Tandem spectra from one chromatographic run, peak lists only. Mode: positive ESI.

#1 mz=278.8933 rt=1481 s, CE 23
51.0221 100
219.9098 98

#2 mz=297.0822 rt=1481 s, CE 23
55.5663 81
63.6990 73
83.7557 80
99.5875 100
103.7420 86
287.6404 86

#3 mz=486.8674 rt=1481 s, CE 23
57.0105 77
157.9235 80
276.2707 100
307.0129 87
317.9000 93
359.4217 80

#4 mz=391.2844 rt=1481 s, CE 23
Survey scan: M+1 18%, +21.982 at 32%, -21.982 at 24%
53.9567 85
75.0992 93
86.0636 100
88.9780 90
111.0539 92
133.0090 85
179.0742 89
266.1762 79
340.9560 94

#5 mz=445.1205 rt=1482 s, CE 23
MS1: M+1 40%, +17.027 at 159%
69.9577 40
98.9174 39
105.9243 36
142.9419 40
292.2364 41
356.9197 39
359.0284 100
427.1354 36

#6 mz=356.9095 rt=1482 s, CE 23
73.0468 48
124.8762 54
132.0844 48
149.8716 37
169.1285 42
184.1592 52
185.1302 46
203.1065 49
223.8696 51
287.0072 100
349.0630 50

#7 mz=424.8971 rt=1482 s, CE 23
64.9209 98
99.8663 81
109.1364 91
154.9948 100
172.1035 88
198.8616 70
381.8291 88

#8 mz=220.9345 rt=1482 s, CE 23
75.8963 31
90.9767 100
129.9721 30

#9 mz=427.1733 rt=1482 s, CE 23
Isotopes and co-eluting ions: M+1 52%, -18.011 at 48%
214.9510 22
300.0249 21
393.0646 22
427.1735 100

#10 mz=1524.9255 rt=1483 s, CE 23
154.8881 76
174.9003 89
186.9981 91
222.8305 80
243.4232 79
245.2236 89
250.0723 82
258.2618 86
279.8456 87
281.4978 88
708.7648 100
750.1976 95
1440.0914 87

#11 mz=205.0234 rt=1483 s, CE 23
53.0743 13
56.0008 11
70.8785 12
88.9782 17
205.0230 100

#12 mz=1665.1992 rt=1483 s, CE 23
212.8824 83
303.7642 81
331.6169 97
546.3310 99
1103.0554 100
1170.5723 91
1276.3533 85
1393.1724 86
1398.8534 92
1637.1324 80

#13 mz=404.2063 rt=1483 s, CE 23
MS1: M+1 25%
64.9454 83
99.8592 80
188.1748 96
311.8944 94
325.3336 85
387.1799 100

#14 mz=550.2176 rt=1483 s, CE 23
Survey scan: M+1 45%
105.9226 100
244.1080 82
260.0860 75
372.0130 80
491.4374 72
493.1201 90

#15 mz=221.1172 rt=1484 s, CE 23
82.0265 6
90.9765 28
110.8719 7
149.9332 6
221.1172 100

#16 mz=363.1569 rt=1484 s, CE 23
181.1531 15
202.0885 27
233.0552 28
363.1562 100

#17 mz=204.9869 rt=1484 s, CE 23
55.0411 10
61.0309 11
88.9782 15
117.9811 10
204.9867 100

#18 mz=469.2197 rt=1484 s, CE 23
52.9405 28
54.9105 33
113.9693 31
202.0894 31
462.4627 26
469.2198 100

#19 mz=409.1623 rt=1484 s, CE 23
136.1466 23
185.9482 21
211.8437 23
308.8077 42
318.7911 100
336.8031 74
409.1622 93

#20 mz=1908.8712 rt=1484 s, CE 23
173.5445 54
202.0886 100
331.6697 54
517.4642 62
642.4926 57
649.0118 54
649.0802 56
690.5601 59
737.5042 64
892.6746 61
934.7045 64
1152.2795 57
1601.8842 64

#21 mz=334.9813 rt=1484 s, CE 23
59.6439 47
61.7736 48
76.0232 53
80.9588 58
84.4209 55
95.3596 71
108.3733 58
115.4582 56
205.0233 100
279.4171 60
309.6282 59

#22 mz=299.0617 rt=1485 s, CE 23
215.7528 61
299.0599 100

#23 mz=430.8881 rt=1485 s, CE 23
62.0832 54
129.0661 61
137.9703 64
203.0254 58
257.0846 75
268.7786 66
314.0349 58
359.0275 80
361.0269 100
428.3462 66

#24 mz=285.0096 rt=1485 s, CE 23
98.0653 93
162.1154 87
193.7709 100
277.1964 83

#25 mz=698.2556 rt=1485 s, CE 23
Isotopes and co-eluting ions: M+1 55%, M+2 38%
100.0492 49
112.8638 37
119.0561 43
122.8463 46
150.9912 37
205.9051 44
213.2168 36
221.0844 46
239.0951 100
295.1028 49
369.1218 65
527.7991 40
610.8311 38

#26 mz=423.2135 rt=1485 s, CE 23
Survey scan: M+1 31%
127.8785 8
202.0594 11
242.2460 7
258.8191 7
261.9001 8
273.8137 7
307.7007 8
311.3765 8
326.8595 7
327.2637 7
399.9402 7
418.9869 7
423.2139 100

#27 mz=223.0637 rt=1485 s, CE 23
59.9914 12
75.9712 12
186.9128 12
220.2335 13
223.0637 100

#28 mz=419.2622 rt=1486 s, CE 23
56.6202 99
64.3904 86
66.6727 95
143.5741 95
162.5074 100
165.6549 89
182.6843 85

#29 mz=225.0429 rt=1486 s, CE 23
224.9782 62
225.0429 100
225.1106 35
225.1959 100

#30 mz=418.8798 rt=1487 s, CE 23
52.9280 76
131.9716 73
137.8814 83
201.0698 100
229.2030 83
256.8081 75
279.1060 81
328.2165 82
382.9221 82

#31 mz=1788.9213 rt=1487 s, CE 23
161.2751 70
179.8721 82
335.8623 85
338.8253 73
1004.6821 100
1073.5859 90
1556.2959 85

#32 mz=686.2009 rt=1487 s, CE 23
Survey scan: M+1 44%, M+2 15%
74.0029 17
104.9086 17
177.0912 19
191.2391 16
274.2255 15
343.0156 22
356.0694 28
357.0669 37
358.0669 33
360.0305 22
361.0276 25
429.0900 25
430.0892 37
431.0884 72
432.0847 100

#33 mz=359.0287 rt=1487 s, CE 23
55.2523 97
55.4967 96
74.7148 93
92.6319 100
116.4318 90

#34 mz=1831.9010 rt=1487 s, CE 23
170.1513 84
172.4310 81
188.6818 78
203.0235 77
206.2097 83
266.4982 91
331.6440 93
333.5736 78
361.6820 94
380.8735 99
387.0345 85
387.7792 96
474.3696 95
1037.5458 97
1210.3943 92
1256.9436 100

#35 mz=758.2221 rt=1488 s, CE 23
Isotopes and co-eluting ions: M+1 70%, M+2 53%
80.9479 9
97.9327 5
149.0449 10
167.0557 13
221.0843 20
225.0436 11
239.0951 23
281.0507 30
295.1032 6
299.0615 100
344.9786 5
355.0699 48
359.0283 40
415.0370 47
429.0888 59
503.1067 64
528.4125 5
660.1804 5

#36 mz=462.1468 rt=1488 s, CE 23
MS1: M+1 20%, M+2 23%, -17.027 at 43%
52.9088 92
52.9783 95
67.9937 90
129.1495 72
196.0956 85
371.3234 81
453.7717 100

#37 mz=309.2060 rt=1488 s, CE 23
77.9811 87
91.0733 85
91.9624 100
99.9979 100
209.1311 99

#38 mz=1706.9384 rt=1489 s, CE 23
152.7472 75
162.3504 72
164.2135 81
166.6824 71
188.8920 66
299.0135 67
366.8659 72
446.0864 71
670.3926 79
724.6644 75
1212.9258 100
1216.3381 82
1240.1790 93
1252.6776 86

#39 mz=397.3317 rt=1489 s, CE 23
64.9413 51
69.9673 50
86.9521 56
94.0501 41
108.0240 54
133.1337 54
134.8763 55
257.1876 57
277.2238 52
297.7819 45
397.3318 100

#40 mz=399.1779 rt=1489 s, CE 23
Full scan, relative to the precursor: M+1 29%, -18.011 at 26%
59.9752 3
74.0543 3
74.9087 3
78.0427 3
106.8677 2
127.1278 3
152.1056 3
169.7990 3
399.1776 100

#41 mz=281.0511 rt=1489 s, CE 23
129.0314 49
175.8931 45
182.1870 48
201.8565 47
281.0521 100

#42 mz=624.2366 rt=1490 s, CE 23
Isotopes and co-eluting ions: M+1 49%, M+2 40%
239.0950 80
295.1048 100
300.2210 87
328.7739 82
342.7878 82
350.8062 81
459.2965 82
587.1026 80
601.7664 88

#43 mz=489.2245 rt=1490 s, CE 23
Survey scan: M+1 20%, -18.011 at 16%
79.9465 7
146.8674 8
268.8249 8
380.9888 6
489.2252 100

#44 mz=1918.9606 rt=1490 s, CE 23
161.3563 89
271.9761 80
290.0525 92
308.2907 90
336.2023 90
424.9756 80
429.7935 95
432.6765 87
1266.8033 85
1354.3586 88
1374.4836 88
1851.4418 100

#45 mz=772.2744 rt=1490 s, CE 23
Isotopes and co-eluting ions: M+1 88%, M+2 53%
295.1044 100
317.0697 76
604.1589 68
716.7690 73

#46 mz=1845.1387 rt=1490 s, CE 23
153.3873 87
195.6366 89
423.8463 94
481.6129 84
562.2529 82
616.5052 87
1399.9777 88
1733.5350 100

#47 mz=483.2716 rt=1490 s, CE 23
58.5334 79
58.7949 100
73.0601 79
76.3970 77
309.5988 74
316.8502 78
335.5667 77
445.0205 79

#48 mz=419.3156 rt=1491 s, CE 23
58.6361 100
70.7288 87
80.6678 98
116.7272 91
118.0681 90
136.6573 100

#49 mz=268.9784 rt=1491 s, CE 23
53.3946 83
58.1244 89
71.2554 94
74.2045 82
114.8138 100
146.1060 92
149.8640 89
226.9913 90

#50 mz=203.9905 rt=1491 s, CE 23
65.0306 18
148.9072 16
203.9908 100

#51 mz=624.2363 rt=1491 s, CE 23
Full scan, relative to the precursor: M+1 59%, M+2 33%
85.8853 96
202.8014 84
228.9403 90
237.7683 88
353.9121 100
393.3961 94
453.0564 85
586.7981 94

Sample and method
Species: Homo sapiens
Acquired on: Thermo Orbitrap Exploris 240
Strain: HFF-hTERT fibroblasts
Treatment: mock infection
Material: cultured fibroblast cells
Time: 24 hours post infection
Sample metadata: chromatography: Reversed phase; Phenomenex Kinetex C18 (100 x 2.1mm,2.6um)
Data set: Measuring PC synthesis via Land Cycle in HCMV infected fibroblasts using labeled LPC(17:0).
